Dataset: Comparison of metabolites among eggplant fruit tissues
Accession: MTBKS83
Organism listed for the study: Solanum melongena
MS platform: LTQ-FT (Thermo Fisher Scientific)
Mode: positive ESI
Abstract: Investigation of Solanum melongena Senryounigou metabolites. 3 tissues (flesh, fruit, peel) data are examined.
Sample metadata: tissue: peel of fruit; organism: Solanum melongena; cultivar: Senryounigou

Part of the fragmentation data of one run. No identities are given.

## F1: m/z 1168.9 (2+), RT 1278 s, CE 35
844.8 <39> 860.9 <20> 904.0 <32> 926.0 <49> 926.6 <30> 991.2 <32> 1050.0 <115> 1056.9 <21> 1057.8 <44> 1071.7 <94> 1072.6 <119> 1086.7 <26> 1130.2 <156> 1131.0 <999> 1131.8 <213> 1138.1 <43> 1139.0 <178> 1140.0 <50>

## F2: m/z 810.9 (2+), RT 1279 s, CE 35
665.8 <90> 666.7 <85> 679.8 <373> 680.5 <317> 681.5 <49> 722.4 <60> 723.1 <132> 727.7 <70> 736.6 <999> 737.5 <141> 788.1 <141> 793.3 <119> 1065.5 <79> 1066.6 <53> 1164.6 <231> 1165.7 <90> 1221.6 <94> 1222.7 <67>

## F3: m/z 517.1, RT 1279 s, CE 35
163.1 <32> 337.1 <35> 499.2 <999> 500.2 <27> 506.7 <24>

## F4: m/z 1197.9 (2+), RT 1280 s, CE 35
933.0 <71> 940.8 <38> 954.9 <35> 1079.0 <164> 1079.9 <37> 1086.9 <214> 1087.8 <66> 1100.7 <107> 1101.5 <73> 1103.2 <51> 1138.0 <135> 1146.0 <147> 1159.9 <612> 1160.8 <137> 1165.0 <127> 1166.1 <38> 1168.0 <999> 1168.9 <243>

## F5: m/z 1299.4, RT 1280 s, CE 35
623.2 <130> 639.2 <116> 655.2 <666> 656.3 <58> 683.1 <539> 684.1 <58> 817.1 <495> 818.2 <88> 845.2 <105> 975.1 <55> 1093.2 <149> 1109.1 <364> 1137.1 <386> 1138.2 <104> 1255.2 <293> 1256.4 <101> 1271.2 <999> 1272.2 <377>

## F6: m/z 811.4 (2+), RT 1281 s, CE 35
666.1 <275> 667.0 <80> 679.9 <581> 680.6 <590> 722.4 <143> 723.1 <165> 736.4 <901> 737.1 <999> 738.1 <105> 788.1 <313> 793.2 <168> 794.0 <86> 1065.5 <132> 1066.6 <84> 1164.6 <309> 1165.6 <171> 1221.5 <144> 1222.7 <85>

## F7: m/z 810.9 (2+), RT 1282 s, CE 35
665.9 <128> 666.7 <101> 679.9 <360> 680.6 <392> 722.7 <219> 723.6 <47> 727.7 <61> 736.6 <999> 737.6 <209> 788.2 <166> 793.7 <71> 994.6 <63> 1065.6 <103> 1164.5 <200> 1165.6 <121> 1166.6 <48> 1221.6 <83> 1222.6 <56>

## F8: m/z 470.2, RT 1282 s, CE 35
170.1 <116> 188.1 <166> 296.1 <97> 314.1 <999> 315.1 <30> 332.2 <319> 452.0 <126>

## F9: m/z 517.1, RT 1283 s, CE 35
163.1 <30> 337.1 <38> 499.1 <999> 500.2 <54>

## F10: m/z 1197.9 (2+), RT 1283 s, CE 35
860.1 <78> 941.4 <81> 1078.8 <98> 1079.5 <148> 1086.9 <350> 1100.9 <195> 1101.8 <71> 1102.9 <83> 1137.9 <232> 1145.9 <217> 1159.5 <381> 1160.2 <684> 1160.9 <296> 1165.1 <152> 1167.6 <870> 1168.4 <999> 1169.2 <64> 1171.5 <69>

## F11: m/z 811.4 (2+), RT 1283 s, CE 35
666.1 <156> 667.1 <42> 679.9 <343> 680.6 <294> 681.5 <51> 722.6 <152> 727.7 <49> 736.6 <999> 737.6 <221> 788.1 <158> 793.7 <85> 1065.6 <86> 1066.6 <54> 1164.6 <199> 1165.6 <122> 1166.6 <57> 1221.7 <69> 1222.7 <42>

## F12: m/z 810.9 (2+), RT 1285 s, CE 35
665.8 <75> 666.5 <96> 680.1 <558> 681.0 <116> 722.7 <177> 727.7 <55> 736.6 <999> 737.6 <212> 788.2 <173> 793.6 <90> 994.6 <54> 1065.6 <90> 1066.6 <38> 1164.6 <206> 1165.7 <107> 1166.7 <48> 1221.6 <78> 1222.7 <51>

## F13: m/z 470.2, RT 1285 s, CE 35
170.0 <144> 188.2 <198> 296.2 <116> 314.1 <999> 315.2 <54> 332.2 <331> 333.2 <23> 452.1 <133>

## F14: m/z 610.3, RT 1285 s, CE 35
195.2 <160> 236.2 <97> 365.2 <138> 366.3 <54> 368.2 <111> 369.4 <35> 395.5 <29> 397.3 <945> 398.3 <248> 399.3 <39> 434.3 <38> 436.2 <141> 448.3 <999> 449.3 <281> 450.3 <31> 577.4 <254> 578.4 <78> 592.4 <30>

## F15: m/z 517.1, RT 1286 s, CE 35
163.0 <24> 289.2 <38> 337.0 <31> 371.4 <46> 471.2 <42> 499.1 <999> 500.1 <94> 506.8 <68> 507.8 <21>

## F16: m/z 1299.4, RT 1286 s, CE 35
463.1 <62> 605.4 <95> 623.2 <53> 639.1 <62> 655.2 <569> 683.2 <353> 684.2 <148> 801.4 <42> 817.2 <303> 845.0 <190> 975.2 <38> 1093.0 <88> 1109.1 <568> 1137.0 <185> 1255.3 <210> 1256.3 <92> 1271.2 <999> 1272.2 <300>

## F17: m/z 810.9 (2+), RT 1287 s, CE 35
665.9 <119> 666.7 <76> 680.1 <649> 681.0 <123> 722.7 <143> 723.6 <54> 727.8 <48> 736.6 <999> 737.5 <163> 788.2 <142> 789.1 <42> 793.8 <68> 994.6 <42> 1065.5 <69> 1164.5 <175> 1165.6 <126> 1221.7 <86> 1222.7 <50>

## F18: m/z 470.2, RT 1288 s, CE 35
170.0 <97> 188.2 <166> 296.1 <103> 314.1 <999> 315.1 <54> 332.2 <350> 452.0 <174> 453.2 <37>

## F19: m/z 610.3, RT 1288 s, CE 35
195.1 <187> 224.3 <34> 236.1 <91> 365.2 <131> 366.4 <41> 368.2 <126> 381.3 <30> 397.3 <999> 398.3 <293> 399.5 <41> 436.2 <133> 437.2 <40> 448.2 <995> 449.2 <231> 450.3 <56> 577.3 <232> 578.3 <77> 592.2 <52>

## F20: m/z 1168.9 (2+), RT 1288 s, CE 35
903.6 <63> 904.3 <56> 926.6 <23> 985.1 <21> 1006.5 <24> 1049.6 <138> 1050.4 <116> 1057.1 <23> 1058.2 <46> 1072.0 <205> 1072.9 <62> 1130.0 <91> 1130.8 <637> 1131.4 <999> 1137.0 <28> 1137.9 <64> 1138.8 <221> 1139.9 <30>

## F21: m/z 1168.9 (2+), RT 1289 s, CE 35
904.4 <24> 926.0 <28> 1049.7 <30> 1050.3 <34> 1057.6 <25> 1072.0 <53> 1131.0 <999> 1131.9 <39> 1136.6 <23> 1137.8 <40> 1138.9 <111> 1139.6 <24>

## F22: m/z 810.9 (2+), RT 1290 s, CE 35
666.1 <276> 671.7 <58> 680.1 <999> 681.0 <288> 722.7 <266> 727.7 <109> 736.4 <986> 737.0 <810> 737.6 <278> 788.1 <332> 793.6 <114> 1065.5 <125> 1066.6 <85> 1164.7 <319> 1165.7 <191> 1166.6 <86> 1221.6 <155> 1222.6 <101>

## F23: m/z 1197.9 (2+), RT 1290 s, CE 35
911.0 <44> 933.0 <47> 1057.1 <134> 1064.7 <85> 1065.5 <64> 1078.7 <39> 1079.4 <89> 1087.2 <48> 1100.9 <178> 1101.8 <33> 1137.8 <359> 1138.4 <329> 1146.0 <999> 1146.9 <42> 1159.7 <670> 1160.4 <600> 1167.7 <372> 1168.5 <469>

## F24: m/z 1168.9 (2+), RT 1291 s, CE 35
822.8 <32> 903.7 <20> 904.4 <21> 925.8 <53> 926.5 <59> 969.0 <43> 1050.0 <87> 1057.8 <30> 1071.1 <33> 1072.0 <113> 1072.9 <35> 1130.7 <999> 1131.4 <976> 1137.6 <60> 1138.6 <124> 1139.3 <155> 1140.0 <35>

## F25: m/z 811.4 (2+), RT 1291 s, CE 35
666.1 <158> 667.0 <48> 679.9 <401> 680.6 <373> 681.5 <48> 722.6 <177> 736.6 <999> 737.5 <172> 788.1 <175> 793.2 <82> 794.1 <56> 994.5 <52> 1065.6 <88> 1066.6 <47> 1164.7 <212> 1165.7 <126> 1221.6 <67> 1222.6 <71>

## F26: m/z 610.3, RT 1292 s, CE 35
195.1 <201> 236.1 <99> 365.2 <153> 366.3 <60> 368.3 <102> 395.4 <31> 397.2 <999> 398.2 <249> 399.3 <45> 434.2 <35> 436.3 <143> 448.3 <953> 449.3 <243> 450.3 <38> 577.3 <243> 578.3 <87> 591.3 <43> 592.4 <30>

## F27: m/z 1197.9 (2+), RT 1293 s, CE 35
911.1 <96> 933.2 <60> 941.3 <33> 1056.9 <50> 1057.5 <95> 1065.1 <182> 1078.8 <63> 1087.1 <139> 1100.7 <149> 1101.4 <72> 1138.0 <999> 1139.0 <49> 1145.7 <599> 1146.5 <454> 1159.7 <959> 1160.3 <919> 1167.7 <452> 1168.4 <608>

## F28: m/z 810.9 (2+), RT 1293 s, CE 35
666.1 <186> 679.8 <321> 680.6 <340> 681.5 <41> 722.4 <124> 723.2 <114> 727.8 <43> 736.7 <999> 737.5 <149> 788.2 <142> 793.3 <44> 1065.6 <72> 1066.6 <49> 1164.6 <171> 1165.6 <106> 1166.6 <41> 1221.6 <105> 1222.7 <65>

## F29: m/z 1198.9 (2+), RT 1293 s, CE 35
911.2 <36> 954.9 <58> 1057.1 <171> 1064.9 <91> 1065.6 <67> 1079.2 <108> 1086.9 <95> 1100.9 <215> 1101.9 <36> 1131.0 <42> 1138.0 <681> 1138.9 <179> 1145.7 <355> 1146.4 <623> 1159.7 <904> 1160.4 <999> 1167.7 <456> 1168.4 <707>

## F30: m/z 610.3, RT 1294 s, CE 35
174.2 <29> 192.3 <29> 195.0 <137> 236.2 <93> 365.3 <121> 366.2 <40> 368.2 <106> 369.3 <41> 397.3 <999> 398.3 <207> 436.3 <104> 437.3 <41> 448.2 <855> 449.3 <224> 450.4 <52> 577.3 <217> 578.3 <75> 592.4 <32>

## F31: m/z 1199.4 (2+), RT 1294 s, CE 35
955.2 <61> 1056.9 <53> 1057.6 <39> 1064.7 <24> 1065.6 <48> 1079.0 <71> 1087.0 <56> 1100.9 <83> 1101.7 <29> 1138.0 <392> 1139.0 <160> 1146.0 <528> 1146.9 <144> 1154.2 <24> 1160.0 <999> 1160.9 <239> 1167.9 <592> 1168.9 <196>

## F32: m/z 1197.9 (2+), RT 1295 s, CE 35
910.9 <42> 918.9 <41> 954.7 <36> 1056.7 <34> 1057.4 <94> 1065.0 <131> 1078.8 <56> 1079.5 <67> 1086.7 <71> 1100.8 <131> 1101.8 <49> 1138.0 <779> 1145.9 <840> 1146.9 <103> 1159.7 <860> 1160.4 <815> 1167.9 <999> 1168.8 <133>

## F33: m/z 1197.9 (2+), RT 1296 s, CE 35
910.9 <46> 955.3 <22> 1057.0 <54> 1064.8 <55> 1065.4 <25> 1078.8 <56> 1086.6 <34> 1100.9 <133> 1138.0 <394> 1146.0 <631> 1159.9 <999> 1165.7 <32> 1167.7 <290> 1168.4 <128>

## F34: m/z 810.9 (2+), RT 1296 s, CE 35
308.2 <48> 665.8 <102> 666.5 <71> 667.2 <50> 680.1 <600> 681.1 <152> 722.7 <167> 727.7 <74> 736.6 <999> 737.6 <177> 788.1 <168> 793.2 <81> 1065.6 <67> 1066.6 <50> 1164.6 <224> 1165.6 <146> 1221.6 <90> 1222.7 <59>

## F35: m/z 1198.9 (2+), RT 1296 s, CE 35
911.0 <83> 954.8 <58> 1057.0 <86> 1065.1 <121> 1078.8 <72> 1079.8 <59> 1087.0 <60> 1100.8 <143> 1137.6 <225> 1138.2 <458> 1139.0 <109> 1145.5 <72> 1146.1 <861> 1147.0 <168> 1159.6 <771> 1160.4 <999> 1168.0 <927> 1168.9 <292>

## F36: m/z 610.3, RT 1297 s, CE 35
174.2 <32> 195.1 <142> 236.3 <96> 348.3 <42> 365.3 <137> 366.3 <50> 368.1 <131> 395.2 <42> 397.3 <999> 398.3 <216> 399.3 <53> 436.2 <129> 437.3 <35> 448.3 <936> 449.3 <223> 450.4 <41> 577.3 <237> 578.4 <71>

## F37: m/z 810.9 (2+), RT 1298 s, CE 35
666.1 <206> 667.0 <43> 680.0 <689> 681.1 <156> 722.7 <192> 727.6 <75> 736.6 <999> 737.5 <158> 788.0 <160> 789.1 <46> 793.6 <83> 994.5 <49> 1065.5 <105> 1164.6 <209> 1165.5 <143> 1166.7 <58> 1221.6 <87> 1222.7 <60>

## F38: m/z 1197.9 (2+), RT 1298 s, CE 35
830.0 <29> 932.9 <40> 955.3 <51> 983.8 <27> 1057.2 <52> 1078.9 <41> 1086.8 <84> 1101.0 <51> 1131.7 <50> 1137.7 <228> 1138.4 <238> 1145.6 <394> 1146.5 <298> 1158.9 <62> 1160.0 <999> 1160.9 <107> 1167.9 <643> 1168.8 <101>

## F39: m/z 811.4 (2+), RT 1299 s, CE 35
666.1 <262> 680.1 <933> 681.2 <184> 722.4 <141> 723.1 <175> 727.7 <95> 736.4 <847> 737.1 <999> 738.1 <116> 788.0 <187> 788.7 <137> 793.2 <201> 1065.6 <106> 1066.6 <97> 1164.6 <320> 1165.6 <199> 1221.6 <134> 1222.6 <124>

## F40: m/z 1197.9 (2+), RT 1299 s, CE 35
903.2 <66> 910.9 <106> 933.0 <115> 1064.3 <86> 1065.0 <126> 1078.6 <102> 1087.1 <76> 1100.2 <84> 1101.1 <185> 1137.7 <568> 1138.4 <169> 1146.0 <867> 1154.3 <140> 1158.8 <73> 1159.8 <999> 1160.5 <297> 1167.7 <685> 1168.3 <477>

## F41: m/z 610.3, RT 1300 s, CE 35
174.3 <31> 195.2 <131> 236.2 <88> 365.4 <103> 366.4 <39> 368.2 <114> 369.3 <35> 395.4 <27> 397.3 <999> 398.3 <259> 399.3 <27> 436.3 <139> 437.4 <24> 448.3 <905> 449.3 <222> 577.3 <220> 578.4 <74> 592.4 <39>

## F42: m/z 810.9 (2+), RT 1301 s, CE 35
666.1 <301> 679.8 <679> 680.4 <526> 681.2 <123> 722.6 <245> 723.6 <108> 736.3 <999> 737.1 <966> 787.9 <96> 788.7 <180> 793.3 <98> 794.3 <83> 994.5 <81> 1065.6 <152> 1164.7 <384> 1165.7 <197> 1221.6 <143> 1222.7 <97>

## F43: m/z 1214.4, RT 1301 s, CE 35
508.3 <30> 743.3 <33> 757.5 <22> 758.4 <173> 759.6 <84> 760.4 <999> 761.3 <325> 762.4 <42> 852.6 <47> 920.2 <82> 921.8 <112> 922.4 <340> 923.4 <170> 1014.3 <27> 1174.7 <26>

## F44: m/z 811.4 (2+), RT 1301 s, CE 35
665.8 <100> 666.5 <97> 680.1 <526> 681.1 <151> 722.7 <145> 723.5 <66> 727.7 <61> 736.6 <999> 737.5 <309> 788.2 <175> 793.2 <77> 794.1 <54> 1065.6 <72> 1164.5 <185> 1165.6 <113> 1166.7 <65> 1221.6 <76> 1222.9 <45>

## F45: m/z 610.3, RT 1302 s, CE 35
174.2 <32> 195.1 <140> 236.2 <76> 336.2 <31> 365.3 <104> 366.3 <49> 368.1 <109> 397.2 <999> 398.3 <258> 399.4 <38> 434.4 <33> 436.2 <116> 448.3 <942> 449.3 <220> 450.3 <36> 577.3 <251> 578.3 <86> 592.2 <59>

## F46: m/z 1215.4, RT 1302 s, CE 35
743.3 <21> 760.3 <999> 761.4 <310> 762.4 <69> 852.4 <32> 870.5 <31> 922.2 <494> 923.3 <185> 924.5 <35>

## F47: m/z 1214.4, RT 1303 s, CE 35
757.7 <22> 758.3 <54> 760.3 <999> 761.4 <353> 762.3 <28> 852.4 <48> 920.3 <40> 922.3 <450> 923.3 <164> 924.4 <20> 1014.4 <32>

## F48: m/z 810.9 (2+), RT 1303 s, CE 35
308.2 <35> 666.1 <175> 667.3 <39> 680.1 <595> 681.0 <73> 722.6 <154> 736.7 <999> 737.6 <136> 788.0 <170> 789.0 <46> 793.2 <92> 994.5 <54> 1065.6 <71> 1066.6 <56> 1164.6 <216> 1165.6 <122> 1221.7 <58> 1222.6 <57>

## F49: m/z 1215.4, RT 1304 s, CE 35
508.2 <23> 743.5 <31> 760.3 <999> 761.4 <417> 762.4 <82> 852.4 <37> 870.3 <31> 922.3 <475> 923.4 <206> 924.5 <42> 1052.3 <20>

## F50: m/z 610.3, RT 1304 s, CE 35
174.2 <42> 195.2 <124> 224.3 <27> 236.2 <82> 365.3 <113> 366.4 <30> 368.3 <89> 397.2 <999> 398.3 <231> 399.4 <26> 434.2 <27> 436.2 <105> 437.3 <25> 448.3 <959> 449.3 <207> 450.3 <37> 577.3 <222> 578.3 <67>

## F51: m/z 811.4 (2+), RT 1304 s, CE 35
666.2 <161> 679.9 <325> 680.5 <318> 681.4 <53> 722.6 <140> 723.5 <46> 727.8 <52> 736.7 <999> 737.6 <213> 788.2 <174> 793.2 <93> 1065.6 <97> 1066.6 <51> 1164.6 <170> 1165.6 <110> 1166.6 <48> 1221.6 <74> 1222.6 <58>

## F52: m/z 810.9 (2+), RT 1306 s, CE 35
666.1 <218> 667.0 <44> 680.1 <571> 681.2 <123> 722.7 <158> 736.6 <999> 737.6 <191> 788.1 <174> 789.1 <78> 793.6 <65> 994.5 <57> 1065.6 <87> 1066.6 <68> 1164.6 <184> 1165.6 <121> 1166.6 <45> 1221.6 <105> 1222.6 <61>

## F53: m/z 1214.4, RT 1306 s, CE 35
743.3 <27> 757.3 <30> 758.2 <104> 760.3 <999> 761.4 <273> 762.5 <34> 852.4 <38> 870.4 <25> 920.3 <25> 922.3 <482> 923.4 <147> 924.5 <20> 1175.0 <22> 1183.8 <24>

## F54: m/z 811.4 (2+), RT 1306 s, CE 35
665.8 <69> 666.6 <90> 680.1 <512> 681.1 <138> 722.6 <145> 727.7 <63> 736.6 <999> 737.6 <154> 788.1 <189> 789.0 <40> 793.2 <73> 994.5 <54> 1065.6 <68> 1066.6 <53> 1164.5 <179> 1165.6 <80> 1221.7 <90> 1222.7 <62>

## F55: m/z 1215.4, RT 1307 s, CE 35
508.2 <33> 743.3 <34> 758.7 <23> 759.6 <69> 760.3 <999> 761.3 <430> 762.4 <86> 852.4 <54> 870.5 <27> 922.3 <505> 923.3 <148> 924.4 <56> 1051.0 <23>

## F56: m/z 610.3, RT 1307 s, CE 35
195.2 <178> 236.2 <66> 237.2 <40> 365.2 <142> 366.2 <37> 368.3 <105> 395.4 <37> 397.2 <999> 398.2 <273> 436.2 <116> 437.2 <41> 448.3 <916> 449.3 <236> 450.4 <57> 577.4 <240> 578.4 <79> 591.5 <40> 592.3 <38>

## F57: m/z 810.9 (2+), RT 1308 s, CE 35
666.0 <104> 666.6 <99> 680.2 <666> 681.2 <85> 722.6 <180> 728.5 <42> 736.6 <999> 737.6 <170> 788.1 <180> 793.3 <49> 794.1 <39> 1065.5 <103> 1066.7 <43> 1164.6 <208> 1165.6 <142> 1166.6 <40> 1221.6 <90> 1222.7 <46>

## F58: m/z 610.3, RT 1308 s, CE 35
195.2 <152> 224.1 <36> 236.2 <92> 365.2 <124> 366.3 <48> 368.2 <71> 369.4 <57> 395.4 <34> 396.6 <82> 397.3 <872> 398.3 <250> 434.4 <42> 436.3 <122> 448.3 <999> 449.3 <260> 450.4 <61> 577.4 <223> 578.3 <88>

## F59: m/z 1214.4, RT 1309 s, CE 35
663.2 <22> 743.4 <27> 757.3 <27> 758.3 <126> 760.2 <999> 761.3 <318> 762.3 <48> 852.4 <42> 920.4 <41> 922.3 <469> 923.3 <148> 1014.1 <30> 1174.8 <49> 1181.4 <20> 1183.3 <27>

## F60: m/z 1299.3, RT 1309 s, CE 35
623.2 <67> 639.3 <63> 655.2 <288> 656.3 <25> 683.1 <63> 817.1 <406> 818.1 <52> 843.3 <34> 845.3 <28> 1093.2 <73> 1109.1 <330> 1110.0 <35> 1137.1 <49> 1138.5 <27> 1255.3 <122> 1256.2 <86> 1271.2 <999> 1272.2 <472>
